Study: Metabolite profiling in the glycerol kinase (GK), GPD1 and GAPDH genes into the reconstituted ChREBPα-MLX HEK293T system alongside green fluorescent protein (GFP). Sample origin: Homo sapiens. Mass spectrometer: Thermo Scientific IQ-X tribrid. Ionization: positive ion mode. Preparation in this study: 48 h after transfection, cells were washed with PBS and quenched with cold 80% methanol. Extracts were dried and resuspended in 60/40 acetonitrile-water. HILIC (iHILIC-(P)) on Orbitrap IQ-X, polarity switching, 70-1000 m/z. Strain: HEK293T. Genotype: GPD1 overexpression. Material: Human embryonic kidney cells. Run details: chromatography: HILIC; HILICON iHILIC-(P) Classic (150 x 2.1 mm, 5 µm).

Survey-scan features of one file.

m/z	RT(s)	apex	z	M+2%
90.091	89	4.1e5	-	-
239.165	89	3.7e5	-	-
331.206	89	3.4e5	-	-
257.175	89	2.5e5	-	-
233.118	89	2.1e5	-	-
309.206	89	1.5e5	-	-
251.201	89	1.5e5	-	-
237.185	89	1.5e5	-	-
112.087	89	8.8e4	-	-
140.082	89	8.7e4	-	-
187.127	89	8.0e4	-	-
306.155	89	7.8e4	-	-
100.112	89	7.3e4	-	-
339.121	89	6.7e4	-	-
72.081	89	6.2e4	-	-
225.149	91	2.8e5	-	-
241.107	91	2.8e5	-	-
260.186	91	2.7e5	-	-
265.143	91	2.5e5	-	-
304.176	91	2.2e5	-	-
285.170	91	2.2e5	-	-
179.143	91	2.0e5	-	-
283.191	91	2.0e5	-	-
197.154	91	1.8e5	-	-
267.122	91	1.8e5	-	-
207.138	91	1.8e5	-	-
301.201	91	1.4e5	-	-
187.097	91	1.0e5	-	-
311.090	91	9.6e4	-	-
325.105	91	9.3e4	-	-
353.159	91	8.3e4	-	-
205.123	91	8.3e4	-	-
239.139	91	7.4e4	-	-
228.131	91	7.4e4	-	-
267.100	91	7.4e4	-	-
199.133	91	6.9e4	-	-
213.099	91	6.8e4	-	-
388.234	91	6.6e4	-	-
307.116	91	5.9e4	-	-
102.055	91	5.9e4	-	-
365.159	91	5.4e4	-	-
323.090	91	5.1e4	-	-
284.158	91	4.9e4	-	-
355.212	91	4.8e4	-	-
335.148	91	4.6e4	-	-
182.191	91	4.3e4	-	-
369.132	91	3.9e4	-	-
370.187	91	3.8e4	-	-
248.150	92	5.1e5	-	-
224.128	92	2.8e5	-	-
231.123	92	2.3e5	-	-
290.160	92	2.3e5	-	-
304.122	92	2.1e5	-	-
263.126	92	1.8e5	-	-
253.107	92	1.7e5	-	-
153.055	92	1.3e5	-	-
129.091	92	1.1e5	-	-
177.091	92	1.1e5	-	-
297.074	92	1.1e5	-	-
246.170	92	9.3e4	-	-
563.266	92	9.0e4	-	-
197.081	92	7.9e4	-	-
194.085	92	7.6e4	-	-
262.165	92	7.4e4	-	-
300.144	92	7.3e4	-	-
266.056	92	7.2e4	-	-
372.202	92	6.6e4	-	-
281.100	92	6.2e4	-	-
172.116	92	6.1e4	-	-
170.089	92	5.8e4	-	-
141.055	92	5.1e4	-	-
82.053	92	4.7e4	-	-
374.182	92	4.6e4	-	-
309.110	92	4.6e4	-	-
245.186	94	5.9e5	-	-
768.553	94	5.2e5	-	-
583.256	94	5.0e5	1	-
194.118	94	4.7e5	-	-
790.539	94	4.2e5	1	-
764.523	94	4.0e5	-	-
740.523	94	4.0e5	-	-
792.554	94	3.3e5	-	-
774.544	94	2.9e5	-	-
180.102	94	2.9e5	-	-
218.139	94	2.7e5	-	-
742.538	94	2.6e5	-	-
214.090	94	2.1e5	1	-
271.118	94	2.0e5	-	-
776.558	94	2.0e5	-	-
585.270	94	1.7e5	-	-
259.118	94	1.7e5	-	-
99.055	94	1.5e5	-	-
207.102	94	1.1e5	-	-
318.155	94	1.1e5	-	-
257.102	94	1.0e5	-	-
283.117	94	9.7e4	-	-
165.114	94	8.4e4	-	-
200.128	94	7.3e4	-	-
327.144	94	7.3e4	-	-
239.091	94	7.1e4	-	-
95.061	94	7.0e4	-	-
194.154	94	6.5e4	-	-
190.108	94	6.1e4	-	-
86.060	94	6.0e4	-	-
325.127	94	5.7e4	-	-
148.061	94	4.6e4	-	-
234.134	95	5.3e5	-	-
98.071	95	4.0e5	-	-
690.508	95	2.7e5	-	-
149.024	95	2.7e5	-	-
526.315	95	2.6e5	-	-
738.507	95	2.5e5	-	-
341.306	95	1.5e5	-	-
217.107	95	1.5e5	-	-
249.111	95	1.5e5	-	-
302.208	95	6.9e4	-	-
339.143	95	6.5e4	-	-
236.128	95	6.0e4	-	-
313.128	95	5.6e4	-	-
295.095	95	5.1e4	-	-
200.184	95	4.7e4	-	-
130.086	95	4.7e4	-	-
292.176	95	4.1e4	-	-
184.920	97	6.4e5	-	-
268.104	97	5.5e5	-	-
78.956	97	3.0e5	-	-
146.926	97	1.6e5	-	-
265.106	97	9.1e4	-	-
244.191	98	5.9e5	-	-
583.325	98	3.7e5	-	-
315.135	98	2.5e5	-	-
524.299	98	2.1e5	-	-
621.303	98	2.0e5	-	-
339.290	98	2.0e5	-	-
601.336	98	1.7e5	-	-
204.123	98	1.4e5	-	-
438.380	98	6.6e4	-	-
581.310	100	5.5e5	-	-
231.171	100	5.5e5	-	-
103.087	100	4.6e5	-	-
342.240	100	3.7e5	-	-
258.134	100	3.5e5	-	-
229.107	100	2.8e5	-	-
599.321	100	2.4e5	-	-
298.165	100	2.4e5	-	-
313.238	100	2.0e5	-	-
277.144	100	1.4e5	-	-
255.196	100	1.3e5	-	-
297.207	100	1.3e5	-	-
313.274	100	1.1e5	-	-
241.180	100	9.7e4	-	-
325.201	101	5.0e5	-	-
836.616	101	4.8e5	1	-
244.155	101	4.3e5	-	-
271.191	101	4.2e5	-	-
796.621	101	4.1e5	1	-
256.155	101	3.8e5	-	-
332.171	101	3.7e5	-	-
300.181	101	3.6e5	-	-
258.170	101	3.6e5	-	-
253.180	101	3.5e5	-	-
818.606	101	3.4e5	-	-
295.191	101	3.3e5	-	-
790.575	101	3.1e5	-	-
665.307	101	3.1e5	-	-
358.223	101	3.0e5	-	-
820.621	101	3.0e5	-	-
299.186	101	2.7e5	-	-
309.206	101	2.6e5	-	-
339.217	101	2.0e5	-	-
313.201	101	2.0e5	-	-
307.191	101	1.8e5	-	-
311.222	101	1.7e5	-	-
822.637	101	1.7e5	-	-
277.180	101	1.5e5	-	-
337.201	101	1.4e5	-	-
223.170	101	1.4e5	-	-
342.192	101	1.3e5	-	-
293.212	101	1.3e5	-	-
279.196	101	1.3e5	-	-
335.186	101	1.3e5	-	-
272.186	101	1.2e5	-	-
291.160	101	1.1e5	-	-
383.243	101	1.1e5	-	-
330.228	101	1.1e5	-	-
365.233	101	9.8e4	-	-
223.097	101	9.2e4	-	-
358.187	101	9.1e4	-	-
363.218	101	7.8e4	-	-
344.171	101	6.9e4	-	-
766.575	103	6.5e5	1	-
774.600	103	5.8e5	1	-
84.509	103	5.7e5	-	-
812.615	103	5.6e5	1	-
814.632	103	4.9e5	1	-
384.296	103	4.9e5	-	-
798.541	103	4.9e5	1	-
316.176	103	4.7e5	-	-
141.091	103	4.3e5	-	-
293.175	103	3.5e5	-	-
211.097	103	3.5e5	-	-
163.133	103	3.3e5	-	-
281.175	103	3.1e5	-	-
87.400	103	3.1e5	-	-
314.160	103	2.8e5	-	-
323.186	103	2.6e5	-	-
824.557	103	2.6e5	-	-
351.179	103	2.6e5	-	-
339.180	103	2.5e5	-	-
288.192	103	2.4e5	-	-
316.212	103	2.3e5	-	-
239.164	103	2.2e5	-	-
242.139	103	2.1e5	-	-
87.401	103	2.1e5	-	-
344.207	103	2.0e5	-	-
351.217	103	1.9e5	-	-
314.197	103	1.9e5	-	-
353.196	103	1.9e5	-	-
367.212	103	1.8e5	-	-
360.239	103	1.7e5	-	-
290.197	103	1.6e5	-	-
365.196	103	1.6e5	-	-
321.170	103	1.5e5	-	-
199.133	103	1.5e5	-	-
212.165	103	1.5e5	-	-
381.228	103	1.4e5	-	-
320.207	103	1.4e5	-	-
221.154	103	1.3e5	-	-
328.176	103	1.3e5	-	-
390.213	103	1.2e5	-	-
379.212	103	1.1e5	-	-
369.228	103	1.1e5	-	-
367.174	103	1.1e5	-	-
217.123	103	7.7e4	-	-
229.144	104	6.6e5	-	-
246.170	104	6.5e5	-	-
744.554	104	6.3e5	-	-
720.553	104	6.3e5	-	-
81.396	104	6.1e5	-	-
302.197	104	5.9e5	-	-
165.091	104	5.9e5	-	-
251.128	104	5.3e5	-	-
770.510	104	5.2e5	1	-
297.170	104	5.0e5	-	-
225.112	104	4.5e5	-	-
311.185	104	4.4e5	-	-
285.170	104	4.3e5	-	-
330.192	104	4.0e5	-	-
309.170	104	3.8e5	-	-
84.285	104	3.8e5	-	-
81.506	104	3.5e5	-	-
728.522	104	3.3e5	-	-
341.196	104	3.3e5	-	-
279.159	104	3.1e5	-	-
325.164	104	3.0e5	-	-
184.074	104	3.0e5	-	-
299.149	104	3.0e5	-	-
84.620	104	3.0e5	-	-
374.218	104	2.9e5	-	-
235.133	104	2.9e5	-	-
125.096	104	2.8e5	-	-
84.287	104	2.8e5	-	-
796.526	104	2.7e5	-	-
81.507	104	2.6e5	-	-
183.137	104	2.5e5	-	-
297.133	104	2.4e5	-	-
329.196	104	2.4e5	-	-
337.164	104	2.4e5	-	-
311.149	104	2.3e5	-	-
307.154	104	2.3e5	-	-
293.138	104	2.1e5	-	-
84.622	104	2.0e5	-	-
249.149	104	2.0e5	-	-
346.187	104	2.0e5	-	-
346.223	104	2.0e5	-	-
221.117	104	1.9e5	-	-
388.234	104	1.9e5	-	-
155.070	104	1.6e5	-	-
355.212	104	1.6e5	-	-
230.139	104	1.5e5	-	-
219.138	104	1.5e5	-	-
165.128	104	1.4e5	-	-
179.143	104	1.4e5	-	-
147.117	104	1.2e5	-	-
257.175	104	1.2e5	-	-
397.222	104	1.1e5	-	-
161.133	104	8.3e4	-	-
332.207	106	6.6e5	-	-
271.154	106	6.2e5	-	-
776.580	106	5.9e5	1	-
111.081	106	5.2e5	-	-
243.123	106	4.9e5	-	-
269.175	106	4.9e5	1	-
692.523	106	4.8e5	-	-
193.123	106	4.7e5	-	-
208.064	106	4.6e5	-	-
295.154	106	4.4e5	-	-
315.181	106	4.2e5	1	-
273.169	106	4.2e5	-	-
171.102	106	3.9e5	-	-
328.223	106	3.9e5	-	-
265.144	106	3.5e5	-	-
327.180	106	3.1e5	-	-
113.060	106	3.0e5	-	-
123.117	106	2.9e5	-	-
323.148	106	2.6e5	-	-
750.564	106	2.5e5	-	-
243.159	106	2.5e5	-	-
169.122	106	2.5e5	-	-
237.112	106	2.2e5	-	-
360.202	106	2.1e5	-	-
302.160	106	2.1e5	-	-
327.217	106	2.0e5	-	-
107.086	106	2.0e5	-	-
341.159	106	1.9e5	-	-
260.186	106	1.7e5	-	-
320.171	106	1.5e5	-	-
265.180	106	1.5e5	-	-
339.121	106	1.5e5	-	-
175.112	106	1.5e5	-	-
381.190	106	1.5e5	-	-
343.212	106	1.4e5	-	-
191.107	106	1.3e5	-	-
233.154	106	1.2e5	-	-
369.191	106	1.2e5	-	-
357.191	106	1.2e5	-	-
383.206	106	1.2e5	-	-
187.112	106	1.1e5	-	-
263.164	106	1.0e5	-	-
355.175	106	1.0e5	-	-
395.206	106	9.4e4	-	-
193.086	106	8.5e4	-	-
371.207	106	8.2e4	-	-
329.160	106	8.1e4	-	-
257.139	107	6.4e5	-	-
278.160	107	6.1e5	-	-
179.107	107	5.9e5	-	-
234.134	107	5.9e5	-	-
137.096	107	5.9e5	-	-
301.165	107	5.7e5	-	-
139.112	107	5.5e5	-	-
237.149	107	5.2e5	1	-
167.107	107	4.9e5	-	-
255.159	107	4.9e5	-	-
251.139	107	4.9e5	-	-
157.086	107	4.8e5	-	-
213.149	107	4.4e5	-	-
209.154	107	3.9e5	-	-
195.102	107	3.7e5	-	-
181.122	107	3.7e5	-	-
313.165	107	3.6e5	-	-
205.122	107	3.4e5	-	-
279.094	107	3.2e5	-	-
181.086	107	3.1e5	-	-
281.138	107	3.1e5	-	-
177.128	107	2.7e5	-	-
227.092	107	2.6e5	-	-
215.092	107	2.5e5	-	-
99.044	107	2.4e5	-	-
151.112	107	2.4e5	-	-
376.234	107	2.4e5	-	-
287.186	107	2.4e5	-	-
261.133	107	2.3e5	-	-
232.155	107	2.0e5	-	-
235.169	107	1.9e5	-	-
125.060	107	1.5e5	-	-
404.229	107	1.5e5	-	-
262.129	107	1.5e5	-	-
119.086	107	1.4e5	-	-
191.143	107	1.4e5	-	-
153.128	107	1.4e5	-	-
135.081	107	1.4e5	-	-
99.081	107	1.3e5	-	-
343.175	107	1.2e5	-	-
133.101	107	1.2e5	-	-
93.070	107	1.1e5	-	-
161.096	107	1.0e5	-	-
233.117	107	1.0e5	-	-
189.128	107	9.7e4	-	-
159.117	107	8.1e4	-	-
262.165	109	5.9e5	-	-
95.086	109	5.4e5	-	-
121.101	109	5.3e5	-	-
109.065	109	5.2e5	-	-
245.139	109	5.0e5	-	-
215.128	109	4.9e5	-	-
227.164	109	4.6e5	-	-
237.133	109	4.2e5	-	-
199.097	109	3.6e5	-	-
109.101	109	3.4e5	-	-
101.060	109	3.3e5	-	-
273.133	109	2.8e5	-	-
190.053	109	2.1e5	-	-
151.075	109	2.1e5	-	-
135.117	109	2.0e5	-	-
311.090	109	2.0e5	-	-
514.288	109	1.7e5	-	-
87.044	109	1.4e5	-	-
295.116	109	1.3e5	-	-
111.044	109	1.1e5	-	-
